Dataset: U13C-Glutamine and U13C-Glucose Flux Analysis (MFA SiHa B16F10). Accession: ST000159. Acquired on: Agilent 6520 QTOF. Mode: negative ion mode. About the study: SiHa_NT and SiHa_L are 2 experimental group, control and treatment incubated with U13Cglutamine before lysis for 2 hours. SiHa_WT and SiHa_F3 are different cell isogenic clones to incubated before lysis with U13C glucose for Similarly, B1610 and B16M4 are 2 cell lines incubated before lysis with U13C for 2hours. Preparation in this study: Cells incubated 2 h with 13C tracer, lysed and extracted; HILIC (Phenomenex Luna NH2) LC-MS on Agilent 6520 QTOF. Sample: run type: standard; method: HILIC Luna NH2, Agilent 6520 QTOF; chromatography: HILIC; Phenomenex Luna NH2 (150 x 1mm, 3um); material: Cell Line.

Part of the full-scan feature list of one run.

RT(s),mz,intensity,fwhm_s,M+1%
67,487.287,2.1e3,55,-
67,498.310,1.9e3,8,-
67,514.330,1.7e3,22,-
67,339.123,1.2e3,45,-
67,396.871,1.2e3,17,-
68,233.925,2.4e3,24,-
68,511.287,2.0e3,47,-
68,285.050,1.4e3,21,-
68,428.251,1.2e3,8,-
70,571.248,2.2e3,34,-
70,481.304,1.5e3,37,-
70,247.041,1.3e3,16,-
70,572.243,1.1e3,9,-
71,211.065,1.5e3,8,-
71,372.949,1.2e3,17,-
72,429.209,2.3e3,11,-
72,301.101,1.2e3,7,-
73,431.837,1.2e3,33,-
73,683.176,1.2e3,25,-
74,311.167,1.1e3,21,-
75,483.301,1.7e3,14,-
75,524.223,1.6e3,5,-
76,511.293,1.7e3,11,-
77,511.286,1.8e3,16,-
77,524.232,1.8e3,8,-
77,525.299,1.2e3,12,-
77,458.234,1.1e3,28,-
78,485.261,1.9e3,78,-
78,499.301,1.1e3,15,-
79,806.996,2.0e3,30,-
79,379.255,1.7e3,32,-
79,727.999,1.7e3,60,-
79,623.205,1.5e3,19,-
80,325.180,1.4e3,22,-
80,572.249,1.1e3,10,-
81,1040.037,1.7e3,8,-
81,396.866,1.2e3,6,-
82,408.285,1.1e3,4,-
84,481.310,1.3e3,6,-
87,421.840,1.3e3,10,-
88,301.099,2.1e3,9,-
88,420.847,2.1e3,10,-
88,360.885,1.3e3,14,-
89,461.269,1.3e3,22,-
89,855.983,1.3e3,23,-
89,300.912,1.2e3,8,-
90,541.341,1.4e3,5,-
90,455.263,1.3e3,5,-
91,515.322,1.4e3,10,-
91,586.349,1.3e3,11,-
91,256.090,1.3e3,15,-
93,377.274,2.7e3,42,38
93,234.081,1.4e3,19,-
93,475.852,1.3e3,21,-
94,407.863,1.6e3,22,-
95,451.169,2.1e3,15,-
95,502.909,1.6e3,5,-
95,390.884,1.5e3,22,-
95,499.309,1.4e3,14,-
96,230.988,2.5e3,44,-
96,398.906,2.5e3,17,-
96,458.869,2.1e3,8,-
96,443.876,1.1e3,7,-
97,473.299,1.2e3,6,-
98,687.584,2.0e3,14,59
98,256.087,1.3e3,18,-
99,594.848,1.2e3,14,-
100,330.918,2.2e3,19,-
100,368.187,1.7e3,25,-
100,480.854,1.5e3,15,-
100,493.316,1.3e3,18,-
101,534.881,2.8e3,13,-
101,588.901,2.5e3,9,-
101,502.907,2.0e3,10,-
101,434.919,2.0e3,12,-
101,493.324,1.8e3,9,-
101,570.900,1.3e3,12,-
101,412.866,1.3e3,15,-
101,618.805,1.2e3,12,-
101,366.935,1.2e3,14,-
101,519.338,1.1e3,12,-
101,684.817,1.1e3,9,-
102,602.867,1.7e3,12,-
102,807.000,1.6e3,18,-
102,526.859,1.4e3,15,-
102,515.336,1.3e3,13,-
102,670.852,1.2e3,11,-
102,342.172,1.1e3,16,-
103,443.878,1.2e3,6,-
104,480.289,3.1e3,23,37
104,514.341,2.3e3,16,-
104,485.313,2.0e3,9,-
104,458.869,1.8e3,5,-
104,428.257,1.7e3,20,-
104,435.279,1.4e3,10,-
104,513.310,1.3e3,15,-
104,450.312,1.3e3,5,-
105,449.297,2.0e3,19,-
105,335.065,1.6e3,31,-
105,525.322,1.6e3,22,-
106,454.272,2.8e3,21,-
106,540.355,2.4e3,19,40
106,433.300,1.8e3,23,-
106,375.891,1.6e3,19,-
106,509.315,1.4e3,14,42
107,174.957,2.9e3,60,-
107,523.328,2.3e3,20,-
107,433.295,2.1e3,14,-
107,220.065,2.1e3,26,-
107,289.059,1.3e3,5,-
107,307.904,1.2e3,5,-
108,239.913,2.8e3,6,-
108,291.104,2.0e3,37,-
108,1040.047,1.9e3,64,-
108,202.054,1.1e3,7,-
109,339.127,1.8e3,9,-
109,194.057,1.4e3,11,-
109,177.042,1.3e3,33,-
109,149.919,1.1e3,10,-
109,400.876,1.1e3,6,-
110,211.066,2.4e3,13,-
110,271.887,1.4e3,9,-
110,294.105,1.3e3,12,-
110,442.830,1.2e3,6,-
111,502.797,1.6e3,4,-
111,258.077,1.6e3,33,-
111,422.849,1.5e3,9,-
112,498.825,1.6e3,20,-
112,481.804,1.5e3,7,-
112,482.809,1.2e3,6,-
113,421.842,3.0e3,25,-
113,196.994,1.9e3,18,-
113,422.842,1.6e3,28,-
113,480.815,1.6e3,14,-
113,397.142,1.3e3,5,-
113,414.040,1.2e3,13,-
114,381.837,1.9e3,33,-
115,443.089,2.4e3,11,-
115,363.827,2.4e3,14,-
115,429.070,2.3e3,5,-
115,454.812,1.5e3,7,-
115,355.035,1.4e3,5,-
115,408.991,1.1e3,18,-
115,318.925,1.1e3,20,-
116,513.785,2.2e3,26,-
116,592.766,2.0e3,25,-
116,652.737,2.0e3,15,-
116,314.895,1.3e3,5,-
116,247.039,1.2e3,25,-
116,351.221,1.1e3,17,-
116,632.748,1.1e3,12,-
117,482.961,3.0e3,17,38
117,255.234,2.6e3,18,-
117,510.900,2.4e3,16,-
117,710.702,1.7e3,20,-
117,155.947,1.4e3,39,-
117,379.253,1.1e3,11,-
118,429.201,2.3e3,10,-
119,394.909,2.8e3,12,-
119,670.711,2.3e3,13,-
119,672.710,2.0e3,22,49
119,335.908,1.9e3,13,-
119,528.911,1.9e3,15,44
119,748.684,1.8e3,18,63
119,356.855,1.7e3,13,-
119,416.827,1.5e3,12,-
119,454.872,1.3e3,11,-
119,411.060,1.2e3,8,-
119,511.891,1.2e3,11,-
120,650.734,2.7e3,20,-
120,434.825,2.4e3,13,-
120,296.890,2.3e3,17,-
120,534.810,2.3e3,13,54
120,591.761,2.1e3,11,-
120,334.850,2.1e3,13,-
120,501.772,1.6e3,27,-
120,256.872,1.6e3,15,-
120,317.928,1.4e3,20,-
120,423.802,1.3e3,19,-
120,476.840,1.2e3,12,-
120,395.888,1.1e3,19,-
121,513.777,1.9e3,17,-
121,588.877,1.6e3,12,-
121,453.814,1.5e3,22,-
121,915.608,1.4e3,18,67
121,156.946,1.2e3,25,-
121,475.837,1.2e3,12,-
122,173.958,3.1e3,35,-
122,374.860,3.0e3,20,-
122,504.818,2.9e3,32,46
122,553.770,2.8e3,17,50
122,514.789,2.1e3,19,-
122,530.795,1.9e3,23,-
122,307.906,1.5e3,8,-
122,586.348,1.3e3,6,-
122,457.233,1.3e3,20,-
123,651.733,1.7e3,23,-
123,300.912,1.7e3,7,-
123,235.922,1.4e3,23,-
123,314.889,1.3e3,21,-
